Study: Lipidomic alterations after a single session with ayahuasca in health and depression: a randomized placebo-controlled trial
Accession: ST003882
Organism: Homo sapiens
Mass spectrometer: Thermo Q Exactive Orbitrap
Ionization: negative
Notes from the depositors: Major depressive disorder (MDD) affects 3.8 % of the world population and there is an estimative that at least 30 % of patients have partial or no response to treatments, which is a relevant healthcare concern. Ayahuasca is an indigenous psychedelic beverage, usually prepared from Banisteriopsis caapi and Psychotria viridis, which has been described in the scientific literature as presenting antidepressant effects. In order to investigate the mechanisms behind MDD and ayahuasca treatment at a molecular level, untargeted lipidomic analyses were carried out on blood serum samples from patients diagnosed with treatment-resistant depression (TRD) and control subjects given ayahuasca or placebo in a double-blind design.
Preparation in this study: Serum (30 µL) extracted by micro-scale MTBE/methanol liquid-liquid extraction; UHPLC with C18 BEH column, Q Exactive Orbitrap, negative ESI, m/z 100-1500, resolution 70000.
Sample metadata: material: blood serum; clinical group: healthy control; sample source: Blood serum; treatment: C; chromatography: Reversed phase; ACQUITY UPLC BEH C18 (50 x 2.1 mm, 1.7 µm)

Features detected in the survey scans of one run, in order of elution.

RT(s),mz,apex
758,214.1085,2.1e5
758,195.1026,1.9e5
759,461.2756,2.5e5
759,112.0768,2.2e5
759,549.5248,2.2e5
759,355.2124,2.0e5
759,411.1623,1.9e5
759,141.0534,1.8e5
759,363.1216,1.7e5
759,436.1824,3.2e5
759,425.3272,2.8e5
759,536.2710,2.4e5
759,257.2394,2.1e5
759,427.2340,2.0e5
759,467.3737,1.9e5
759,495.4417,1.8e5
759,515.2833,1.8e5
759,459.2960,1.6e5
760,319.1398,2.4e5
760,284.9905,2.3e5
760,358.9617,2.1e5
760,118.9182,1.7e5
761,360.0166,2.9e5
761,214.1893,1.8e5
762,670.5734,3.7e5
762,385.2231,2.4e5
762,487.2903,2.0e5
762,361.0119,1.8e5
762,351.2518,1.7e5
762,397.2447,2.5e5
762,353.3058,2.3e5
762,243.1963,2.0e5
762,511.3301,1.8e5
763,343.0369,3.1e5
763,255.0876,2.7e5
763,381.2047,2.2e5
763,469.2209,2.1e5
763,314.1685,2.1e5
763,508.2392,2.0e5
763,280.9788,2.0e5
763,509.4207,1.7e5
764,321.1111,3.2e5
764,459.2235,2.3e5
764,438.1980,2.2e5
764,380.1569,1.9e5
764,329.1969,1.8e5
765,135.0452,1.9e5
765,361.0423,1.9e5
765,351.1577,1.9e5
765,369.2644,1.8e5
765,247.1185,1.7e5
765,339.1214,1.6e5
765,452.2137,2.3e5
765,214.1530,2.2e5
765,156.9908,1.8e5
766,137.0607,1.9e5
766,439.2103,1.7e5
766,489.1906,1.7e5
767,459.9697,1.7e5
767,111.0451,1.7e5
767,129.0305,1.4e5
768,217.0130,2.8e5
768,234.9756,1.9e5
768,168.0301,1.4e5
769,419.2649,2.4e5
769,125.0971,2.1e5
770,425.1947,2.3e5
770,323.1686,1.8e5
770,401.2541,2.4e5
770,361.9890,2.0e5
770,359.9392,2.0e5
770,495.4414,1.8e5
771,125.0607,2.2e5
771,415.1740,1.9e5
771,385.2595,1.9e5
771,473.2384,1.9e5
772,281.0366,2.2e5
773,453.2261,2.4e5
773,517.3006,2.1e5
773,195.1025,2.0e5
773,245.1759,1.5e5
773,341.1369,3.6e5
773,511.3305,2.9e5
773,392.1562,2.5e5
773,395.1475,2.4e5
773,208.0155,2.3e5
773,363.1576,2.0e5
773,283.1185,2.0e5
773,256.2001,2.0e5
773,421.1632,1.9e5
773,489.2705,1.9e5
774,309.1110,3.6e5
774,351.1215,3.6e5
774,369.1271,3.6e5
774,473.2811,3.4e5
774,323.1265,2.7e5
774,247.1186,2.3e5
774,496.2401,2.3e5
774,367.1341,2.3e5
774,165.0668,2.0e5
775,260.9462,3.8e5
775,423.1791,3.7e5
775,343.1397,1.8e5
775,241.0717,3.5e5
775,437.1949,3.2e5
775,503.2860,2.6e5
775,445.2078,2.0e5
775,684.5976,1.7e5
775,368.2419,1.5e5
776,222.9519,4.3e5
776,307.0955,4.2e5
776,214.1085,2.1e5
776,323.2209,2.0e5
776,443.2281,1.8e5
776,357.1321,1.7e5
777,367.1526,3.9e5
777,271.1552,2.3e5
777,323.0904,1.8e5
777,275.1139,1.7e5
778,311.1268,3.6e5
778,335.1266,3.6e5
778,337.1422,3.5e5
778,230.9147,3.0e5
778,243.0873,3.0e5
778,509.2523,2.5e5
778,293.1162,2.3e5
778,253.0848,2.1e5
778,131.0713,2.0e5
778,297.1109,1.9e5
778,243.1963,1.7e5
778,349.1420,3.8e5
778,411.1790,3.7e5
778,355.1527,2.8e5
778,145.0869,2.4e5
778,295.1313,2.0e5
778,476.2138,1.6e5
779,383.1430,4.5e5
779,410.1620,4.2e5
779,395.1836,3.3e5
779,467.2054,3.0e5
779,144.8696,3.0e5
779,279.1005,2.9e5
779,155.9111,2.4e5
779,255.1602,2.0e5
779,328.1684,1.8e5
779,363.1216,1.7e5
779,315.2539,1.7e5
779,221.1547,1.6e5
779,401.2545,1.4e5
780,396.1459,4.1e5
780,484.3123,3.7e5
780,397.1620,3.0e5
780,259.0823,2.9e5
780,200.9046,2.7e5
780,397.1996,2.1e5
780,281.0366,1.9e5
780,355.1351,1.7e5
780,144.1109,1.7e5
781,206.9745,3.7e5
781,293.0800,3.0e5
781,179.9555,3.0e5
781,287.9943,3.0e5
781,286.9689,2.2e5
781,313.2747,1.8e5
781,363.1576,1.5e5
781,337.1060,1.5e5
781,108.9965,3.3e5
781,295.0953,2.9e5
781,449.1949,2.4e5
781,197.0819,2.2e5
782,451.2103,4.1e5
782,339.1577,2.8e5
782,203.0925,2.8e5
782,146.8667,2.5e5
782,182.9885,1.7e5
782,421.1633,1.5e5
783,173.8856,3.3e5
783,457.2446,2.5e5
783,335.2358,2.4e5
783,452.2135,2.3e5
783,369.1685,1.6e5
783,351.1577,2.9e5
783,291.1451,2.0e5
783,536.2712,2.0e5
783,314.1684,1.7e5
783,465.2265,1.7e5
784,159.9755,3.6e5
784,377.1730,3.0e5
784,175.0012,2.5e5
784,424.1794,2.2e5
784,525.2471,2.1e5
784,412.9806,1.9e5
784,465.1897,1.9e5
784,478.2292,1.9e5
784,149.0607,1.8e5
784,447.2229,1.7e5
785,187.0612,2.9e5
785,445.2572,2.7e5
785,231.1237,2.4e5
785,381.2048,2.3e5
